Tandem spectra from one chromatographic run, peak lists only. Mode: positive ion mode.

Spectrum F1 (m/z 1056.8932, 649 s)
| # | m/e | Rel. Int. |
| ---: | ---: | ---: |
| 1 | 149.0233 | 10 |
| 2 | 167.0337 | 2 |
| 3 | 261.1518 | 2 |
| 4 | 279.1582 | 6 |
| 5 | 369.3499 | 7 |
| 6 | 391.2830 | 100 |
| 7 | 408.3097 | 6 |
| 8 | 666.6212 | 3 |
| 9 | 1039.9099 | 2 |
| 10 | 1056.8977 | 47 |

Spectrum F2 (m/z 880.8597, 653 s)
| # | m/e | Rel. Int. |
| ---: | ---: | ---: |
| 1 | 551.5029 | 20 |
| 2 | 552.5026 | 2 |
| 3 | 553.5121 | 3 |
| 4 | 577.5155 | 25 |
| 5 | 578.5194 | 69 |
| 6 | 579.5259 | 93 |
| 7 | 580.5344 | 68 |
| 8 | 581.5384 | 69 |
| 9 | 605.5500 | 20 |
| 10 | 606.5513 | 56 |
| 11 | 607.5558 | 100 |
| 12 | 608.5696 | 2 |
| 13 | 609.5701 | 2 |
| 14 | 863.7927 | 4 |

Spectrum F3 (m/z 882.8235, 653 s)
| # | m/e | Rel. Int. |
| ---: | ---: | ---: |
| 1 | 551.4899 | 1 |
| 2 | 551.5076 | 1 |
| 3 | 552.5043 | 7 |
| 4 | 553.5040 | 7 |
| 5 | 553.5296 | 2 |
| 6 | 577.5226 | 2 |
| 7 | 578.4981 | 1 |
| 8 | 578.5168 | 3 |
| 9 | 579.5176 | 10 |
| 10 | 580.5308 | 12 |
| 11 | 581.5352 | 10 |
| 12 | 581.5654 | 1 |
| 13 | 582.5413 | 9 |
| 14 | 583.5489 | 8 |
| 15 | 583.5672 | 1 |
| 16 | 606.5515 | 3 |
| 17 | 606.5946 | 1 |
| 18 | 607.5590 | 8 |
| 19 | 608.5660 | 14 |
| 20 | 609.5648 | 16 |
| 21 | 690.0891 | 1 |
| 22 | 882.8292 | 100 |

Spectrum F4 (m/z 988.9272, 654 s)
| # | m/e | Rel. Int. |
| ---: | ---: | ---: |
| 1 | 88.1140 | 2 |
| 2 | 102.1287 | 22 |
| 3 | 140.0679 | 3 |
| 4 | 301.2107 | 1 |
| 5 | 369.3577 | 5 |
| 6 | 579.5306 | 7 |
| 7 | 579.5632 | 1 |
| 8 | 580.5299 | 2 |
| 9 | 871.7524 | 1 |
| 10 | 872.7665 | 2 |
| 11 | 962.8070 | 1 |
| 12 | 971.7048 | 2 |
| 13 | 971.7349 | 2 |
| 14 | 971.8320 | 3 |
| 15 | 971.9001 | 2 |
| 16 | 971.9683 | 1 |
| 17 | 988.9170 | 100 |

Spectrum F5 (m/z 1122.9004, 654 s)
| # | m/e | Rel. Int. |
| ---: | ---: | ---: |
| 1 | 233.1556 | 1 |
| 2 | 257.1156 | 1 |
| 3 | 295.2265 | 1 |
| 4 | 297.1815 | 1 |
| 5 | 313.1771 | 5 |
| 6 | 369.2421 | 4 |
| 7 | 369.3520 | 22 |
| 8 | 370.2522 | 5 |
| 9 | 397.3109 | 7 |
| 10 | 411.2726 | 1 |
| 11 | 425.3085 | 2 |
| 12 | 426.3123 | 11 |
| 13 | 443.3141 | 1 |
| 14 | 495.3689 | 1 |
| 15 | 579.5342 | 2 |
| 16 | 663.5681 | 1 |
| 17 | 698.6069 | 1 |
| 18 | 867.8193 | 2 |
| 19 | 919.7323 | 1 |
| 20 | 1031.8103 | 1 |
| 21 | 1105.8857 | 4 |
| 22 | 1122.9022 | 100 |

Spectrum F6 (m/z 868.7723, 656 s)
| # | m/e | Rel. Int. |
| ---: | ---: | ---: |
| 1 | 253.2525 | 3 |
| 2 | 254.2556 | 2 |
| 3 | 579.5326 | 54 |
| 4 | 580.5351 | 100 |
| 5 | 581.5376 | 98 |
| 6 | 866.0276 | 4 |

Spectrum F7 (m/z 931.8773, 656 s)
| # | m/e | Rel. Int. |
| ---: | ---: | ---: |
| 1 | 574.4886 | 5 |
| 2 | 575.5062 | 11 |
| 3 | 576.5038 | 17 |
| 4 | 601.5181 | 26 |
| 5 | 602.5187 | 54 |
| 6 | 603.5336 | 32 |
| 7 | 604.5366 | 53 |
| 8 | 605.5496 | 7 |
| 9 | 606.5513 | 9 |
| 10 | 629.5458 | 24 |
| 11 | 630.5506 | 47 |
| 12 | 631.5641 | 47 |
| 13 | 632.5683 | 100 |
| 14 | 633.5791 | 48 |
| 15 | 634.5836 | 99 |
| 16 | 636.5981 | 4 |
| 17 | 657.5809 | 10 |
| 18 | 658.5829 | 20 |
| 19 | 660.5981 | 5 |
| 20 | 896.8062 | 5 |
| 21 | 914.8189 | 25 |

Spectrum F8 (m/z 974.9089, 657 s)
| # | m/e | Rel. Int. |
| ---: | ---: | ---: |
| 1 | 59.0615 | 1 |
| 2 | 88.1130 | 8 |
| 3 | 369.3547 | 5 |
| 4 | 429.3836 | 2 |
| 5 | 445.3658 | 5 |
| 6 | 573.4730 | 4 |
| 7 | 575.5027 | 2 |
| 8 | 599.5077 | 4 |
| 9 | 601.5020 | 5 |
| 10 | 601.5258 | 2 |
| 11 | 657.5800 | 5 |
| 12 | 659.5702 | 2 |
| 13 | 659.6000 | 16 |
| 14 | 683.5992 | 2 |
| 15 | 871.7761 | 4 |
| 16 | 940.0001 | 3 |
| 17 | 974.9059 | 100 |

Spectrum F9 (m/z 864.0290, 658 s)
| # | m/e | Rel. Int. |
| ---: | ---: | ---: |
| 1 | 536.5074 | 3 |
| 2 | 561.5273 | 11 |
| 3 | 562.5291 | 21 |
| 4 | 563.5399 | 52 |
| 5 | 564.5447 | 100 |
| 6 | 565.5529 | 25 |
| 7 | 566.5593 | 50 |
| 8 | 577.5176 | 4 |
| 9 | 578.5222 | 9 |
| 10 | 589.5549 | 16 |
| 11 | 590.5588 | 37 |
| 12 | 603.5364 | 7 |
| 13 | 604.5360 | 15 |
| 14 | 846.8015 | 27 |

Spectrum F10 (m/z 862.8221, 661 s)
| # | m/e | Rel. Int. |
| ---: | ---: | ---: |
| 1 | 561.5215 | 28 |
| 2 | 563.5386 | 56 |
| 3 | 565.5544 | 87 |
| 4 | 575.5017 | 8 |
| 5 | 577.5176 | 7 |
| 6 | 589.5527 | 52 |
| 7 | 591.5708 | 5 |
| 8 | 603.5338 | 15 |
| 9 | 605.5507 | 2 |
| 10 | 845.7934 | 16 |
| 11 | 862.8179 | 100 |

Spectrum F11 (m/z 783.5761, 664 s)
| # | m/e | Rel. Int. |
| ---: | ---: | ---: |
| 1 | 147.1194 | 1 |
| 2 | 161.1355 | 2 |
| 3 | 184.0733 | 10 |
| 4 | 185.0788 | 1 |
| 5 | 295.1942 | 2 |
| 6 | 313.2805 | 1 |
| 7 | 355.2188 | 3 |
| 8 | 369.3513 | 32 |
| 9 | 509.5370 | 1 |
| 10 | 523.4745 | 1 |
| 11 | 524.4817 | 1 |
| 12 | 527.5245 | 2 |
| 13 | 723.5614 | 27 |
| 14 | 741.5725 | 12 |
| 15 | 783.5771 | 100 |

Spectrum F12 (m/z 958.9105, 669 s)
| # | m/e | Rel. Int. |
| ---: | ---: | ---: |
| 1 | 263.2382 | 2 |
| 2 | 573.4875 | 7 |
| 3 | 575.5007 | 51 |
| 4 | 601.5171 | 46 |
| 5 | 603.5324 | 13 |
| 6 | 629.5493 | 4 |
| 7 | 631.5635 | 7 |
| 8 | 657.5782 | 10 |
| 9 | 659.5965 | 57 |
| 10 | 661.6128 | 100 |
| 11 | 663.6245 | 3 |
| 12 | 685.6121 | 51 |
| 13 | 687.6271 | 8 |
| 14 | 923.8405 | 3 |
| 15 | 941.8529 | 18 |

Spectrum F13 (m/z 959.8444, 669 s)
| # | m/e | Rel. Int. |
| ---: | ---: | ---: |
| 1 | 573.4884 | 3 |
| 2 | 574.4939 | 5 |
| 3 | 575.5019 | 28 |
| 4 | 576.5049 | 41 |
| 5 | 601.5165 | 25 |
| 6 | 602.5190 | 44 |
| 7 | 603.5371 | 7 |
| 8 | 604.5363 | 9 |
| 9 | 629.5528 | 4 |
| 10 | 630.5549 | 5 |
| 11 | 631.5617 | 4 |
| 12 | 632.5711 | 7 |
| 13 | 657.5757 | 4 |
| 14 | 658.5840 | 5 |
| 15 | 659.5961 | 20 |
| 16 | 660.6005 | 50 |
| 17 | 661.6093 | 40 |
| 18 | 662.6138 | 100 |
| 19 | 685.6120 | 18 |
| 20 | 686.6163 | 46 |
| 21 | 688.6312 | 5 |
| 22 | 942.8585 | 16 |

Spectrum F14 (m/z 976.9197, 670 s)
| # | m/e | Rel. Int. |
| ---: | ---: | ---: |
| 1 | 88.1141 | 7 |
| 2 | 102.1271 | 3 |
| 3 | 369.3613 | 6 |
| 4 | 608.4193 | 9 |
| 5 | 976.9144 | 100 |

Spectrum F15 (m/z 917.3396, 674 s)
| # | m/e | Rel. Int. |
| ---: | ---: | ---: |
| 1 | 575.5049 | 7 |
| 2 | 589.5557 | 14 |
| 3 | 594.5811 | 6 |
| 4 | 603.5417 | 3 |
| 5 | 612.8718 | 9 |
| 6 | 612.8917 | 43 |
| 7 | 613.8853 | 8 |
| 8 | 613.9028 | 14 |
| 9 | 615.5649 | 2 |
| 10 | 617.5871 | 49 |
| 11 | 619.5848 | 22 |
| 12 | 619.6113 | 21 |
| 13 | 620.5895 | 4 |
| 14 | 643.6051 | 16 |
| 15 | 643.6256 | 3 |
| 16 | 645.6331 | 3 |
| 17 | 657.5633 | 2 |
| 18 | 899.8006 | 12 |
| 19 | 899.9149 | 3 |
| 20 | 899.9459 | 8 |
| 21 | 900.8593 | 3 |
| 22 | 917.3424 | 100 |

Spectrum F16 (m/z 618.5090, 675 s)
| # | m/e | Rel. Int. |
| ---: | ---: | ---: |
| 1 | 88.1140 | 48 |
| 2 | 102.1318 | 9 |
| 3 | 228.2686 | 21 |
| 4 | 264.2658 | 3 |
| 5 | 413.2728 | 7 |
| 6 | 455.3367 | 4 |
| 7 | 618.5086 | 100 |

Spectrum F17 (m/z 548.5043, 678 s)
| # | m/e | Rel. Int. |
| ---: | ---: | ---: |
| 1 | 57.0710 | 2 |
| 2 | 88.1108 | 5 |
| 3 | 102.1260 | 8 |
| 4 | 107.0491 | 17 |
| 5 | 121.0700 | 3 |
| 6 | 149.0598 | 39 |
| 7 | 163.1087 | 4 |
| 8 | 167.0704 | 15 |
| 9 | 167.0840 | 2 |
| 10 | 205.1222 | 5 |
| 11 | 219.1834 | 3 |
| 12 | 345.2140 | 7 |
| 13 | 419.3543 | 71 |
| 14 | 419.3788 | 6 |
| 15 | 468.3691 | 6 |
| 16 | 468.4012 | 4 |
| 17 | 475.3760 | 4 |
| 18 | 475.4148 | 100 |
| 19 | 489.2510 | 6 |
| 20 | 531.4072 | 50 |
| 21 | 531.4855 | 2 |
| 22 | 548.5098 | 83 |

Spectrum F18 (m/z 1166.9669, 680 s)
| # | m/e | Rel. Int. |
| ---: | ---: | ---: |
| 1 | 369.3538 | 3 |
| 2 | 429.3721 | 100 |
| 3 | 445.3663 | 21 |
| 4 | 1131.9324 | 4 |
| 5 | 1149.9448 | 15 |
| 6 | 1166.9684 | 22 |

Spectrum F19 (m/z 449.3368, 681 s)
| # | m/e | Rel. Int. |
| ---: | ---: | ---: |
| 1 | 59.0631 | 78 |
| 2 | 88.1165 | 2 |
| 3 | 102.1295 | 18 |
| 4 | 449.3377 | 100 |

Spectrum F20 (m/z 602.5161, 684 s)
| # | m/e | Rel. Int. |
| ---: | ---: | ---: |
| 1 | 88.1134 | 62 |
| 2 | 212.1159 | 2 |
| 3 | 385.3263 | 2 |
| 4 | 483.3666 | 1 |
| 5 | 525.2094 | 6 |
| 6 | 543.2302 | 2 |
| 7 | 602.5153 | 100 |

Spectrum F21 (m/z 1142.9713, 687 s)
| # | m/e | Rel. Int. |
| ---: | ---: | ---: |
| 1 | 369.3475 | 3 |
| 2 | 429.3732 | 100 |
| 3 | 445.3663 | 30 |
| 4 | 1125.9293 | 10 |
| 5 | 1125.9667 | 5 |
| 6 | 1142.9703 | 30 |

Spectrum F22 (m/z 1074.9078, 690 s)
| # | m/e | Rel. Int. |
| ---: | ---: | ---: |
| 1 | 161.0966 | 6 |
| 2 | 203.1063 | 13 |
| 3 | 217.1580 | 1 |
| 4 | 259.1703 | 3 |
| 5 | 369.3480 | 6 |
| 6 | 473.3975 | 28 |
| 7 | 529.4608 | 68 |
| 8 | 545.4567 | 25 |
| 9 | 775.5539 | 1 |
| 10 | 997.7943 | 11 |
| 11 | 1027.8389 | 9 |
| 12 | 1039.8744 | 2 |
| 13 | 1057.8864 | 4 |
| 14 | 1074.9043 | 100 |

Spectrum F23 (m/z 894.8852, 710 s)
| # | m/e | Rel. Int. |
| ---: | ---: | ---: |
| 1 | 537.5215 | 3 |
| 2 | 551.4947 | 3 |
| 3 | 551.5170 | 5 |
| 4 | 565.5579 | 3 |
| 5 | 575.4969 | 6 |
| 6 | 579.5342 | 9 |
| 7 | 579.5656 | 2 |
| 8 | 593.5861 | 34 |
| 9 | 597.4775 | 2 |
| 10 | 621.6160 | 100 |
| 11 | 635.6135 | 3 |
| 12 | 847.6675 | 2 |
| 13 | 859.7068 | 4 |
| 14 | 877.7122 | 2 |
| 15 | 877.8504 | 11 |
| 16 | 894.8865 | 73 |

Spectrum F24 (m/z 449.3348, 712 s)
| # | m/e | Rel. Int. |
| ---: | ---: | ---: |
| 1 | 59.0633 | 63 |
| 2 | 81.0744 | 1 |
| 3 | 88.1123 | 3 |
| 4 | 102.1275 | 2 |
| 5 | 277.0857 | 3 |
| 6 | 327.0104 | 4 |
| 7 | 388.9258 | 3 |
| 8 | 388.9432 | 7 |
| 9 | 449.3400 | 100 |

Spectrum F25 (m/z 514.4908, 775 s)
| # | m/e | Rel. Int. |
| ---: | ---: | ---: |
| 1 | 88.1132 | 96 |
| 2 | 100.1107 | 6 |
| 3 | 102.1278 | 3 |
| 4 | 119.0873 | 5 |
| 5 | 230.9543 | 3 |
| 6 | 288.9686 | 5 |
| 7 | 289.9717 | 8 |
| 8 | 402.0989 | 3 |
| 9 | 497.4567 | 12 |
| 10 | 514.4832 | 100 |

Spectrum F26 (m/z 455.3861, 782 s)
| # | m/e | Rel. Int. |
| ---: | ---: | ---: |
| 1 | 88.1139 | 7 |
| 2 | 102.1281 | 5 |
| 3 | 302.1479 | 2 |
| 4 | 413.2693 | 9 |
| 5 | 414.2697 | 100 |
| 6 | 437.2140 | 3 |
| 7 | 455.3810 | 27 |

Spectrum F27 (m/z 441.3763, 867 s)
| # | m/e | Rel. Int. |
| ---: | ---: | ---: |
| 1 | 59.0643 | 5 |
| 2 | 88.1134 | 50 |
| 3 | 102.1266 | 1 |
| 4 | 180.9826 | 3 |
| 5 | 216.9492 | 7 |
| 6 | 260.9581 | 8 |
| 7 | 276.9430 | 15 |
| 8 | 294.9590 | 8 |
| 9 | 298.9599 | 14 |
| 10 | 321.2070 | 6 |
| 11 | 363.0004 | 7 |
| 12 | 364.1976 | 9 |
| 13 | 380.9558 | 23 |
| 14 | 381.0591 | 7 |
| 15 | 381.2458 | 2 |
| 16 | 383.2993 | 14 |
| 17 | 383.3117 | 7 |
| 18 | 424.2516 | 14 |
| 19 | 441.3708 | 100 |

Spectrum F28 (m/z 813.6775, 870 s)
| # | m/e | Rel. Int. |
| ---: | ---: | ---: |
| 1 | 184.0732 | 21 |
| 2 | 813.6813 | 100 |

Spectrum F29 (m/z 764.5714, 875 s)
| # | m/e | Rel. Int. |
| ---: | ---: | ---: |
| 1 | 102.1281 | 11 |
| 2 | 184.0686 | 1 |
| 3 | 579.5344 | 18 |
| 4 | 617.1839 | 2 |
| 5 | 704.3730 | 1 |
| 6 | 764.5718 | 100 |

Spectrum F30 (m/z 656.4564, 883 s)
| # | m/e | Rel. Int. |
| ---: | ---: | ---: |
| 1 | 281.0132 | 22 |
| 2 | 297.0150 | 10 |
| 3 | 299.0298 | 5 |
| 4 | 309.0462 | 54 |
| 5 | 325.0389 | 5 |
| 6 | 327.0608 | 26 |
| 7 | 337.0783 | 3 |
| 8 | 355.0857 | 3 |
| 9 | 383.3141 | 8 |
| 10 | 411.3510 | 9 |
| 11 | 439.3768 | 56 |
| 12 | 495.4330 | 12 |
| 13 | 549.2894 | 24 |
| 14 | 579.3328 | 18 |
| 15 | 591.3696 | 100 |
| 16 | 609.3854 | 15 |
| 17 | 621.4108 | 29 |
| 18 | 639.4261 | 35 |
| 19 | 656.4512 | 77 |

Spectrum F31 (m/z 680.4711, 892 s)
| # | m/e | Rel. Int. |
| ---: | ---: | ---: |
| 1 | 439.2062 | 4 |
| 2 | 495.2670 | 21 |
| 3 | 551.3275 | 23 |
| 4 | 607.3912 | 32 |
| 5 | 663.4519 | 100 |
| 6 | 680.4811 | 18 |

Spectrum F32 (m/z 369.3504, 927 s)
| # | m/e | Rel. Int. |
| ---: | ---: | ---: |
| 1 | 88.1142 | 2 |
| 2 | 95.0861 | 2 |
| 3 | 109.1015 | 2 |
| 4 | 133.1022 | 2 |
| 5 | 135.1160 | 4 |
| 6 | 147.1165 | 7 |
| 7 | 161.1318 | 7 |
| 8 | 164.9539 | 15 |
| 9 | 175.1479 | 2 |
| 10 | 182.9648 | 5 |
| 11 | 192.9598 | 6 |
| 12 | 219.2097 | 2 |
| 13 | 221.0085 | 5 |
| 14 | 249.0396 | 2 |
| 15 | 257.2274 | 2 |
| 16 | 266.9789 | 53 |
| 17 | 309.0636 | 2 |
| 18 | 311.1292 | 3 |
| 19 | 327.0739 | 5 |
| 20 | 334.2924 | 2 |
| 21 | 352.1890 | 2 |
| 22 | 369.3515 | 100 |

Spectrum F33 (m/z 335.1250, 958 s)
| # | m/e | Rel. Int. |
| ---: | ---: | ---: |
| 1 | 62.9844 | 1 |
| 2 | 88.1132 | 4 |
| 3 | 98.9756 | 1 |
| 4 | 149.0236 | 44 |
| 5 | 155.0006 | 2 |
| 6 | 205.0857 | 1 |
| 7 | 214.9458 | 3 |
| 8 | 215.0505 | 1 |
| 9 | 256.9635 | 14 |
| 10 | 274.9748 | 10 |
| 11 | 335.1254 | 100 |

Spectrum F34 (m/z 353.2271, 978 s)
| # | m/e | Rel. Int. |
| ---: | ---: | ---: |
| 1 | 59.0661 | 2 |
| 2 | 88.1131 | 1 |
| 3 | 135.0031 | 1 |
| 4 | 221.0496 | 1 |
| 5 | 232.9199 | 4 |
| 6 | 250.9274 | 1 |
| 7 | 262.0855 | 1 |
| 8 | 280.0952 | 1 |
| 9 | 292.8603 | 2 |
| 10 | 312.1206 | 1 |
| 11 | 353.2292 | 100 |

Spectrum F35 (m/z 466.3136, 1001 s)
| # | m/e | Rel. Int. |
| ---: | ---: | ---: |
| 1 | 74.0995 | 6 |
| 2 | 88.1127 | 92 |
| 3 | 258.0472 | 14 |
| 4 | 386.2986 | 21 |
| 5 | 425.1215 | 13 |
| 6 | 466.3147 | 100 |

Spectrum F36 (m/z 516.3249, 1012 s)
| # | m/e | Rel. Int. |
| ---: | ---: | ---: |
| 1 | 88.1135 | 7 |
| 2 | 102.1287 | 43 |
| 3 | 125.1083 | 1 |
| 4 | 143.0164 | 11 |
| 5 | 243.0150 | 3 |
| 6 | 329.2163 | 8 |
| 7 | 330.2141 | 4 |
| 8 | 395.9216 | 2 |
| 9 | 456.2247 | 9 |
| 10 | 516.3289 | 100 |

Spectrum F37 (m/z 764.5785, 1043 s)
| # | m/e | Rel. Int. |
| ---: | ---: | ---: |
| 1 | 102.1280 | 11 |
| 2 | 184.0727 | 1 |
| 3 | 579.5329 | 19 |
| 4 | 617.1769 | 2 |
| 5 | 764.5723 | 100 |

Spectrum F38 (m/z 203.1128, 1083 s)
| # | m/e | Rel. Int. |
| ---: | ---: | ---: |
| 1 | 82.9985 | 58 |
| 2 | 101.0082 | 100 |
| 3 | 101.0327 | 6 |
| 4 | 101.9516 | 4 |
| 5 | 111.0057 | 6 |
| 6 | 119.0202 | 24 |
| 7 | 143.0183 | 27 |
| 8 | 143.0547 | 47 |
| 9 | 144.0623 | 4 |
| 10 | 157.0703 | 4 |
| 11 | 161.0266 | 8 |
| 12 | 161.0663 | 35 |
| 13 | 161.9724 | 4 |
| 14 | 167.0722 | 4 |
| 15 | 168.1049 | 7 |
| 16 | 173.1126 | 4 |
| 17 | 175.0828 | 4 |
| 18 | 185.0485 | 5 |
| 19 | 185.0949 | 9 |
| 20 | 186.0760 | 4 |
| 21 | 186.1128 | 5 |
| 22 | 203.1137 | 30 |

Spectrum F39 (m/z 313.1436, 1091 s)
| # | m/e | Rel. Int. |
| ---: | ---: | ---: |
| 1 | 65.0416 | 4 |
| 2 | 91.0558 | 73 |
| 3 | 121.0301 | 4 |
| 4 | 121.0398 | 3 |
| 5 | 139.1093 | 3 |
| 6 | 149.0238 | 100 |
| 7 | 186.8947 | 3 |
| 8 | 192.8853 | 10 |
| 9 | 205.0875 | 31 |
| 10 | 210.9270 | 7 |
| 11 | 234.9055 | 4 |
| 12 | 236.9368 | 3 |
| 13 | 239.0720 | 6 |
| 14 | 252.9377 | 3 |
| 15 | 253.0050 | 6 |
| 16 | 268.9311 | 3 |
| 17 | 277.2180 | 10 |
| 18 | 295.2284 | 14 |
| 19 | 296.1840 | 2 |
| 20 | 296.2161 | 4 |
| 21 | 296.2611 | 6 |
| 22 | 313.1456 | 36 |

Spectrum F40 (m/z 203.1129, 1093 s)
| # | m/e | Rel. Int. |
| ---: | ---: | ---: |
| 1 | 82.9988 | 61 |
| 2 | 98.9784 | 4 |
| 3 | 101.0096 | 100 |
| 4 | 101.9533 | 4 |
| 5 | 102.0143 | 3 |
| 6 | 119.0230 | 28 |
| 7 | 123.0815 | 7 |
| 8 | 125.0284 | 4 |
| 9 | 143.0013 | 3 |
| 10 | 143.0195 | 20 |
| 11 | 143.0534 | 43 |
| 12 | 145.0618 | 2 |
| 13 | 151.0757 | 4 |
| 14 | 161.0277 | 12 |
| 15 | 161.0641 | 23 |
| 16 | 161.9772 | 4 |
| 17 | 168.0976 | 3 |
| 18 | 168.1067 | 2 |
| 19 | 184.0255 | 5 |
| 20 | 185.0868 | 10 |
| 21 | 188.1320 | 2 |
| 22 | 203.1099 | 19 |

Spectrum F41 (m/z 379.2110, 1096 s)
| # | m/e | Rel. Int. |
| ---: | ---: | ---: |
| 1 | 149.0218 | 17 |
| 2 | 154.9339 | 6 |
| 3 | 172.9438 | 19 |
| 4 | 196.9432 | 12 |
| 5 | 214.9551 | 100 |
| 6 | 230.9397 | 3 |
| 7 | 232.9641 | 23 |
| 8 | 234.9596 | 2 |
| 9 | 250.9673 | 4 |
| 10 | 256.9653 | 18 |
| 11 | 256.9995 | 8 |
| 12 | 257.9725 | 8 |
| 13 | 258.9439 | 14 |
| 14 | 258.9630 | 11 |
| 15 | 274.9712 | 19 |
| 16 | 275.0150 | 6 |
| 17 | 276.8908 | 6 |
| 18 | 276.9538 | 8 |
| 19 | 276.9769 | 4 |
| 20 | 318.9656 | 3 |
| 21 | 319.0007 | 9 |
| 22 | 337.0089 | 6 |

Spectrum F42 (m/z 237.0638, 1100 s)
| # | m/e | Rel. Int. |
| ---: | ---: | ---: |
| 1 | 54.9879 | 2 |
| 2 | 56.9682 | 2 |
| 3 | 71.9532 | 3 |
| 4 | 88.1151 | 3 |
| 5 | 98.9760 | 100 |
| 6 | 99.0126 | 2 |
| 7 | 116.9684 | 9 |
| 8 | 116.9853 | 6 |
| 9 | 117.0219 | 2 |
| 10 | 158.9968 | 58 |
| 11 | 159.0324 | 31 |
| 12 | 159.0697 | 4 |
| 13 | 175.0674 | 2 |
| 14 | 177.0057 | 13 |
| 15 | 177.0421 | 8 |
| 16 | 195.0348 | 11 |
| 17 | 219.0171 | 5 |
| 18 | 219.0547 | 15 |
| 19 | 219.0897 | 3 |

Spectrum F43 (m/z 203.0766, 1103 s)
| # | m/e | Rel. Int. |
| ---: | ---: | ---: |
| 1 | 82.9992 | 62 |
| 2 | 84.0017 | 5 |
| 3 | 91.0569 | 2 |
| 4 | 95.0487 | 3 |
| 5 | 101.0084 | 100 |
| 6 | 111.0063 | 8 |
| 7 | 119.0193 | 34 |
| 8 | 122.1009 | 3 |
| 9 | 123.0815 | 2 |
| 10 | 125.0568 | 3 |
| 11 | 127.0565 | 3 |
| 12 | 128.0623 | 3 |
| 13 | 142.9304 | 3 |
| 14 | 143.0182 | 26 |
| 15 | 143.0551 | 63 |
| 16 | 161.0020 | 4 |
| 17 | 161.0275 | 14 |
| 18 | 161.0645 | 47 |
| 19 | 161.9740 | 4 |
| 20 | 173.1107 | 5 |
| 21 | 185.0820 | 2 |
| 22 | 203.0744 | 13 |

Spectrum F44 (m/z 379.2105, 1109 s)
| # | m/e | Rel. Int. |
| ---: | ---: | ---: |
| 1 | 98.9769 | 3 |
| 2 | 149.0244 | 11 |
| 3 | 154.9327 | 6 |
| 4 | 172.9434 | 15 |
| 5 | 196.9434 | 6 |
| 6 | 214.9541 | 100 |
| 7 | 232.9653 | 17 |
| 8 | 256.9654 | 24 |
| 9 | 257.0016 | 8 |
| 10 | 258.9587 | 27 |
| 11 | 274.9758 | 10 |
| 12 | 275.0115 | 9 |
| 13 | 276.9600 | 6 |
| 14 | 318.9598 | 5 |
| 15 | 318.9980 | 6 |
| 16 | 337.0144 | 2 |
| 17 | 379.2132 | 3 |

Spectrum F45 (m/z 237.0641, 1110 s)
| # | m/e | Rel. Int. |
| ---: | ---: | ---: |
| 1 | 54.9901 | 3 |
| 2 | 56.9666 | 3 |
| 3 | 98.9764 | 100 |
| 4 | 116.9676 | 6 |
| 5 | 116.9853 | 10 |
| 6 | 117.0238 | 3 |
| 7 | 157.0538 | 3 |
| 8 | 158.9968 | 66 |
| 9 | 159.0323 | 27 |
| 10 | 177.0066 | 12 |
| 11 | 177.0412 | 8 |
| 12 | 177.0795 | 2 |
| 13 | 195.0367 | 7 |
| 14 | 219.0187 | 5 |
| 15 | 219.0564 | 10 |
| 16 | 219.0927 | 2 |

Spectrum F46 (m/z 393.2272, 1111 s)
| # | m/e | Rel. Int. |
| ---: | ---: | ---: |
| 1 | 149.0240 | 100 |
| 2 | 150.0258 | 47 |
| 3 | 151.0288 | 11 |
| 4 | 168.0450 | 12 |
| 5 | 212.9238 | 9 |
| 6 | 216.9478 | 25 |
| 7 | 230.9194 | 9 |
| 8 | 245.0168 | 11 |
| 9 | 261.1449 | 8 |
| 10 | 272.9413 | 16 |
| 11 | 272.9564 | 15 |
| 12 | 288.9207 | 8 |
| 13 | 288.9533 | 10 |
| 14 | 288.9774 | 7 |
| 15 | 322.9217 | 7 |
| 16 | 332.9221 | 22 |
| 17 | 333.0874 | 16 |
| 18 | 350.9438 | 7 |
| 19 | 374.9353 | 26 |
| 20 | 374.9532 | 8 |
| 21 | 376.2833 | 17 |
| 22 | 376.3165 | 8 |

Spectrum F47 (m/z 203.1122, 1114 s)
| # | m/e | Rel. Int. |
| ---: | ---: | ---: |
| 1 | 82.9990 | 66 |
| 2 | 101.0090 | 100 |
| 3 | 101.9530 | 3 |
| 4 | 101.9732 | 3 |
| 5 | 102.9581 | 3 |
| 6 | 111.0036 | 5 |
| 7 | 119.0188 | 26 |
| 8 | 125.0284 | 2 |
| 9 | 143.0183 | 20 |
| 10 | 143.0550 | 56 |
| 11 | 151.0729 | 2 |
| 12 | 161.0287 | 11 |
| 13 | 161.0663 | 31 |
| 14 | 161.0944 | 2 |
| 15 | 161.9691 | 3 |
| 16 | 203.1114 | 20 |

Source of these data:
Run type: pooled QC
Method: reversed phase LC-QTOF
Data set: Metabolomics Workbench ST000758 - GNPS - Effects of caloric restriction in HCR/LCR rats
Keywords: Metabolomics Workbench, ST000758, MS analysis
